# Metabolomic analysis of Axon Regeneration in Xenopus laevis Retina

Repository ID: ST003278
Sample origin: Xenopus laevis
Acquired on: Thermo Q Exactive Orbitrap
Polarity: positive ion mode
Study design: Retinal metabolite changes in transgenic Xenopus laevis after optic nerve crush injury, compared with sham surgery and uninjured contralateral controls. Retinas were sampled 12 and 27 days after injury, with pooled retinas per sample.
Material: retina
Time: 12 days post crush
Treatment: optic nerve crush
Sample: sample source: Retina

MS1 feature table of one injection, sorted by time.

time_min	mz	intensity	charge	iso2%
2.63	571.3001	1.6e5	-	-
2.63	347.1300	1.6e5	-	-
2.63	391.1927	1.6e5	-	-
2.63	796.5408	1.6e5	-	-
2.63	380.3364	1.6e5	-	-
2.63	536.3642	1.5e5	-	-
2.63	394.3229	1.5e5	-	-
2.63	340.3569	1.5e5	-	-
2.63	625.3912	1.5e5	-	-
2.63	615.3261	1.5e5	-	-
2.63	709.4917	1.5e5	-	-
2.63	372.2584	1.4e5	-	-
2.63	280.1904	1.4e5	-	-
2.63	521.3352	1.4e5	-	-
2.63	430.2429	1.3e5	-	-
2.63	342.2632	1.3e5	-	-
2.63	210.1333	1.3e5	-	-
2.63	424.3626	1.3e5	-	-
2.63	719.3522	1.3e5	-	-
2.63	328.3202	1.3e5	-	-
2.63	479.0947	1.3e5	-	-
2.63	482.4042	1.3e5	-	-
2.65	154.0720	5.8e5	-	-
2.66	460.2682	5.2e5	-	-
2.66	483.1647	1.5e5	-	-
2.68	182.1033	1.6e6	-	-
2.68	97.0400	1.3e6	-	-
2.70	84.0579	6.0e5	-	-
2.70	79.9902	5.5e5	-	-
2.70	87.1002	4.1e5	-	-
2.71	88.0954	1.6e5	-	-
2.75	340.3930	6.6e5	1	-
2.75	270.3149	6.4e5	-	-
2.75	414.3356	2.8e5	1	-
2.75	708.4877	2.6e5	-	-
2.75	374.2615	1.8e5	-	-
2.75	332.2707	1.4e5	-	-
2.77	138.0489	8.3e5	-	-
2.77	348.3252	7.8e5	1	-
2.77	864.5516	6.8e5	1	-
2.77	866.5682	3.9e5	1	14
2.77	159.0274	3.2e5	-	-
2.77	115.1230	2.8e5	-	-
2.77	330.1990	2.8e5	-	-
2.77	812.5210	2.7e5	1	-
2.77	285.3273	2.7e5	-	-
2.77	376.3564	2.6e5	-	-
2.77	138.0426	2.5e5	-	-
2.77	774.5415	2.4e5	1	-
2.77	175.0013	2.2e5	-	-
2.77	360.2372	2.1e5	-	-
2.77	748.5260	1.9e5	1	-
2.77	92.9457	1.9e5	-	-
2.77	200.0539	1.8e5	-	-
2.77	252.1435	1.7e5	-	-
2.77	788.5208	1.6e5	1	-
2.77	432.2372	1.6e5	-	-
2.77	282.1904	1.6e5	-	-
2.77	784.4884	1.5e5	-	-
2.77	210.1343	1.4e5	-	-
2.77	810.5047	1.4e5	1	-
2.77	461.2714	1.3e5	-	-
2.77	433.2826	1.3e5	-	-
2.78	82.0485	4.8e5	-	-
2.85	790.5364	6.9e5	1	-
2.85	273.0836	2.0e5	-	-
2.87	84.0578	7.1e5	-	-
2.89	344.2422	1.9e5	-	-
2.89	814.5361	1.3e5	-	-
2.91	146.1173	8.6e5	-	-
2.91	792.5525	6.0e5	-	-
2.91	263.0882	5.2e5	-	-
2.91	282.3149	4.6e5	-	-
2.91	765.5241	2.8e5	-	-
2.91	389.2998	2.2e5	-	-
2.91	137.0485	1.3e5	-	-
2.92	100.0396	2.7e5	-	-
2.94	91.1136	7.0e5	-	-
2.94	124.0868	6.6e5	-	-
2.94	72.0813	5.7e5	-	-
2.94	106.0864	2.8e5	-	-
2.96	94.0529	1.3e5	-	-
2.99	114.0662	1.2e6	-	-
2.99	69.0453	9.9e5	-	-
2.99	136.0615	1.3e5	-	-
3.01	352.1814	1.5e6	1	-
3.01	346.3094	1.4e6	1	-
3.01	271.2736	1.4e6	1	-
3.01	228.2680	1.4e6	1	-
3.01	299.3049	1.4e6	1	-
3.01	299.3129	1.2e6	1	-
3.01	344.2270	1.1e6	-	-
3.01	300.2009	1.1e6	1	-
3.01	212.1487	1.1e6	-	-
3.01	348.3251	1.0e6	1	18
3.01	313.3204	1.0e6	-	-
3.01	258.2785	9.5e5	1	-
3.01	285.2893	8.9e5	1	-
3.01	282.3148	8.9e5	1	27
3.01	263.0882	8.4e5	-	-
3.01	301.3286	8.3e5	-	-
3.01	233.2006	8.3e5	-	-
3.01	308.2422	8.1e5	1	-
3.01	139.1227	7.5e5	-	-
3.01	432.2792	7.2e5	-	-
3.01	240.1799	6.7e5	1	-
3.01	288.2889	6.4e5	1	-
3.01	764.5208	6.1e5	-	-
3.01	268.2111	6.1e5	-	-
3.01	476.3053	5.7e5	1	-
3.01	326.3772	5.6e5	-	-
3.01	318.2783	5.5e5	1	-
3.01	312.3615	5.5e5	-	-
3.01	132.1017	5.2e5	-	-
3.01	576.4091	5.2e5	1	-
3.01	298.3459	5.0e5	-	-
3.01	317.2143	4.9e5	-	-
3.01	488.3568	4.7e5	1	-
3.01	353.1443	4.7e5	-	-
3.01	366.2912	4.5e5	1	-
3.01	155.1175	4.2e5	-	-
3.01	374.3407	4.2e5	1	-
3.01	620.4352	4.0e5	1	-
3.01	285.3271	3.9e5	1	-
3.01	193.1332	3.7e5	-	-
3.01	793.5554	3.4e5	-	-
3.01	127.1229	3.3e5	-	-
3.01	277.0769	3.2e5	-	-
3.01	277.1133	3.2e5	-	-
3.01	388.3926	3.2e5	-	-
3.01	338.2599	3.1e5	-	-
3.01	273.1665	3.0e5	-	-
3.01	362.3043	2.9e5	-	-
3.01	334.2862	2.9e5	-	-
3.01	708.4871	2.9e5	-	-
3.01	564.3574	2.9e5	-	-
3.01	305.1561	2.8e5	-	-
3.01	376.3563	2.7e5	-	-
3.01	564.3951	2.7e5	-	-
3.01	388.2407	2.7e5	-	-
3.01	200.2368	2.7e5	-	-
3.01	91.0545	2.6e5	-	-
3.01	444.3307	2.6e5	-	-
3.01	610.3702	2.5e5	-	-
3.01	217.1042	2.5e5	-	-
3.01	322.2944	2.5e5	-	-
3.01	330.3145	2.4e5	-	-
3.01	273.2611	2.4e5	-	-
3.01	111.0554	2.4e5	-	-
3.01	314.3407	2.4e5	-	-
3.01	296.2938	2.4e5	-	-
3.01	148.0965	2.4e5	-	-
3.01	261.1302	2.4e5	-	-
3.01	566.3440	2.4e5	-	-
3.01	214.2524	2.3e5	-	-
3.01	71.0820	2.1e5	-	-
3.01	131.1622	2.1e5	-	-
3.01	239.1483	2.1e5	-	-
3.01	156.1380	2.1e5	-	-
3.01	220.0898	2.0e5	-	-
3.01	336.3099	2.0e5	-	-
3.01	272.2940	1.9e5	-	-
3.01	762.5049	1.9e5	1	-
3.01	421.3161	1.9e5	-	-
3.01	495.0892	1.8e5	-	-
3.01	279.0836	1.8e5	-	-
3.01	608.3835	1.8e5	-	-
3.01	766.5364	1.7e5	1	-
3.01	173.1070	1.6e5	-	-
3.01	389.2562	1.6e5	-	-
3.01	312.2159	1.5e5	-	-
3.01	153.1383	1.5e5	-	-
3.01	336.2734	1.5e5	-	-
3.01	420.3307	1.5e5	-	-
3.01	511.0840	1.4e5	-	-
3.01	528.3282	1.4e5	-	-
3.01	281.0995	1.4e5	-	-
3.01	210.1345	1.4e5	-	-
3.01	110.0714	1.4e5	-	-
3.01	708.5094	1.4e5	-	-
3.01	206.1018	1.3e5	-	-
3.01	738.5045	1.3e5	-	-
3.01	302.2835	1.3e5	-	-
3.01	340.2570	1.3e5	-	-
3.03	906.5980	9.8e5	1	-
3.03	96.0640	6.4e5	-	-
3.03	97.6174	4.0e5	-	-
3.03	101.0712	3.1e5	-	-
3.03	97.7289	2.2e5	-	-
3.03	122.0811	1.9e5	-	-
3.05	882.5911	3.6e5	1	-
3.05	79.0296	1.8e5	-	-
3.06	854.5675	8.1e5	-	-
3.08	830.5672	6.3e5	1	-
3.08	856.5831	4.4e5	1	-
3.08	828.5515	2.4e5	1	-
3.08	826.5356	1.7e5	-	-
3.10	89.6176	5.8e5	-	-
3.10	818.6033	3.7e5	1	-
3.10	92.7321	2.8e5	-	-
3.10	89.7290	2.6e5	-	-
3.10	89.3936	2.0e5	-	-
3.10	818.5670	2.0e5	-	-
3.10	790.5721	1.9e5	-	-
3.10	793.5915	1.4e5	-	-
3.10	820.5826	1.3e5	-	-
3.12	83.0564	3.0e5	-	-
3.12	402.3567	2.1e5	-	-
3.12	428.3723	1.7e5	-	-
3.12	554.2864	1.5e5	-	-
3.12	244.2629	1.3e5	-	-
3.15	114.0663	1.4e6	-	-
3.15	146.1172	1.2e6	-	-
3.15	314.3044	1.0e6	1	-
3.15	166.0720	8.3e5	-	-
3.15	228.2316	8.2e5	1	-
3.15	69.0453	8.2e5	-	-
3.15	88.1125	7.3e5	-	-
3.15	284.3220	6.0e5	-	-
3.15	284.3240	6.0e5	-	-
3.15	182.1900	5.8e5	-	-
3.15	71.0246	5.4e5	-	-
3.15	599.3886	5.2e5	1	-
3.15	230.2473	4.8e5	1	-
3.15	378.1970	4.1e5	-	-
3.15	312.2887	3.7e5	-	-
3.15	316.3202	3.6e5	-	-
3.15	270.2784	3.2e5	-	-
3.15	664.4613	3.1e5	-	-
3.15	79.9902	3.1e5	-	-
3.15	369.3829	2.7e5	-	-
3.15	101.1075	2.6e5	-	-
3.15	167.1539	2.3e5	-	-
3.15	314.3238	2.1e5	-	-
3.15	360.2370	1.9e5	-	-
3.15	103.0949	1.6e5	-	-
3.15	332.2705	1.6e5	-	-
3.15	149.0819	1.5e5	-	-
3.15	337.1455	1.5e5	-	-
3.15	635.3651	1.5e5	1	-
3.15	234.2040	1.5e5	-	-
3.15	99.0555	1.3e5	-	-
3.15	244.2265	1.2e5	-	-
3.17	272.1849	9.9e5	-	-
3.17	236.1501	2.5e5	-	-
3.19	730.5361	1.0e6	-	-
3.20	746.5681	1.6e5	-	-
3.20	97.6174	1.3e5	-	-
3.20	81.5052	1.3e5	-	-
3.26	706.5364	5.4e5	1	-
3.27	155.1539	1.7e5	-	-
3.27	188.1641	1.4e5	-	-
3.31	781.5555	7.3e5	-	-
3.31	792.5885	2.6e5	-	-
3.31	83.0565	2.6e5	-	-
3.31	346.2214	2.1e5	-	-
3.31	89.7291	1.9e5	-	-
3.31	119.0855	1.4e5	-	-
3.31	273.1883	1.3e5	-	-
3.33	89.6176	4.1e5	-	-
3.33	202.1797	3.6e5	-	-
3.33	811.6030	1.7e5	-	-
3.34	138.0659	1.5e6	-	-
3.34	94.0655	5.9e5	-	-
3.36	120.0556	3.2e5	-	-
3.36	779.5398	1.9e5	-	-
3.36	142.1224	1.4e5	-	-
3.38	754.5361	1.7e5	1	-
3.41	780.5521	1.5e6	-	-
3.41	759.5712	1.1e6	-	-
3.41	746.6040	7.6e5	1	9
3.41	782.5688	7.4e5	1	-
3.41	786.5994	5.8e5	1	-
3.41	809.5884	5.5e5	1	-
3.41	731.5398	4.8e5	-	-
3.41	778.5364	4.8e5	-	-
3.41	186.1485	4.7e5	-	-
3.41	756.5522	4.3e5	1	-
3.41	784.5845	4.3e5	1	-
3.41	81.3938	3.5e5	-	-
3.41	84.5083	3.4e5	-	-
3.41	704.5208	3.4e5	1	-
3.41	718.5729	2.7e5	-	-
3.41	788.6158	2.6e5	-	-
3.41	744.5881	1.8e5	1	-
3.41	214.1812	1.6e5	-	-
3.41	343.2945	1.6e5	-	-
3.41	81.5052	1.4e5	-	-
3.41	716.5569	1.4e5	-	-
3.41	84.6198	1.4e5	-	-
3.45	426.3565	3.3e5	-	-
3.45	478.2915	2.0e5	-	-
3.45	554.3226	1.7e5	-	-
3.45	147.0913	1.3e5	-	-
3.47	219.1487	1.3e6	1	-
3.47	528.3074	7.3e5	1	-
3.47	210.1484	3.1e5	-	-
3.47	882.5261	2.9e5	1	-
3.47	526.2704	2.2e5	-	-
3.47	400.3410	2.0e5	-	-
3.47	452.2759	1.8e5	-	-
3.47	908.5412	1.5e5	1	-
3.47	357.3465	1.4e5	-	-
3.47	548.2733	1.3e5	-	-
3.50	136.0503	4.0e5	-	-
3.52	200.1656	2.7e5	-	-
3.54	482.3229	2.2e5	-	-
3.54	144.1380	1.4e5	-	-
3.55	703.5730	3.9e5	1	-
3.55	454.2915	2.4e5	1	-
3.57	104.1072	1.6e6	-	-
3.57	86.0968	1.4e6	-	-
3.57	880.5101	9.6e5	1	-
3.57	146.1173	5.3e5	-	-
3.57	195.1488	3.5e5	-	-
3.57	284.3270	1.8e5	-	-
3.59	502.2915	1.7e6	1	4
3.59	248.2214	1.7e6	-	-
3.59	426.3567	3.1e5	1	-
3.59	504.3072	1.5e5	-	-
3.59	448.3411	1.5e5	-	-
3.60	80.0500	4.9e5	-	-
3.62	205.0790	9.5e5	-	-
3.62	578.9044	4.2e5	-	-
3.62	564.8884	3.4e5	-	-
3.62	180.0586	2.8e5	-	-
3.62	199.0008	2.7e5	-	-
3.62	554.9041	2.6e5	-	-
3.64	529.3004	1.8e5	-	-
3.66	84.0579	7.8e5	-	-
3.66	989.6543	2.4e5	1	-
3.67	480.3072	6.0e5	-	-
3.71	102.1261	2.3e5	-	-
3.71	469.3108	1.6e5	-	-
3.73	362.2526	3.0e5	-	-
3.73	102.1297	2.3e5	-	-
3.74	101.1157	8.2e5	-	-
3.76	82.0486	6.6e5	-	-
3.76	526.3123	1.3e5	-	-
3.78	114.0914	1.5e5	-	-
3.80	184.0729	9.7e5	1	-
3.80	184.0702	1.8e5	-	-
3.80	67.0297	1.5e5	-	-
3.81	546.3541	8.5e5	1	5
3.81	590.3205	1.7e5	1	-
3.81	142.0829	1.7e5	-	-
3.83	159.1570	1.6e5	-	-
3.85	570.3543	1.7e6	1	6
3.85	184.0729	9.3e5	1	-
3.85	524.3701	6.2e5	1	-
3.85	518.3230	5.5e5	1	-
3.85	508.3386	4.9e5	1	-
3.85	568.3569	2.8e5	1	-
3.85	548.3697	1.9e5	1	-
3.85	568.3684	1.9e5	-	-
3.85	124.1120	1.5e5	-	-
3.85	989.6532	1.3e5	1	-
3.87	542.2868	3.2e5	1	-
3.87	502.2552	2.6e5	-	-
3.87	462.2239	2.6e5	-	-
3.87	482.3229	2.5e5	-	-
3.87	516.3070	1.8e5	1	-
3.87	126.1277	1.5e5	-	-
3.88	96.0559	3.2e5	-	-
3.90	83.0686	1.8e5	-	-
3.90	83.0528	1.4e5	-	-
3.92	88.1125	2.7e5	-	-
3.94	468.3074	5.7e5	-	-
3.94	422.1927	2.7e5	1	-
3.94	143.1176	2.6e5	-	-
3.95	492.3072	4.1e5	-	-
3.97	97.0763	6.6e5	-	-
3.99	158.1536	1.6e6	-	-
3.99	84.0579	7.6e5	-	-
3.99	269.0873	6.4e5	-	-
3.99	197.1142	2.4e5	-	-
3.99	103.0949	1.6e5	-	-
3.99	103.1250	1.4e5	-	-
3.99	193.0829	1.4e5	-	-
4.01	102.1297	1.6e5	-	-
4.02	87.0557	2.2e5	-	-
4.04	146.1173	6.1e5	-	-
4.04	315.2635	1.3e5	-	-
4.08	115.0866	3.1e5	-	-
4.09	91.1136	6.3e5	-	-
4.09	72.0813	5.0e5	-	-
4.09	83.0564	2.4e5	-	-
4.09	296.2093	2.0e5	-	-
4.09	233.1742	1.7e5	-	-
4.11	102.1299	1.9e5	-	-
4.11	127.0865	1.5e5	-	-
4.11	167.1176	1.4e5	-	-
4.15	84.0579	6.5e5	-	-
4.15	80.0500	5.0e5	-	-
4.15	83.0691	1.3e5	-	-
4.16	210.1331	1.5e6	-	-
4.18	97.0763	1.0e6	-	-
4.20	246.2058	9.5e5	1	-
4.20	84.0579	7.2e5	-	-
4.20	295.1281	4.1e5	1	-
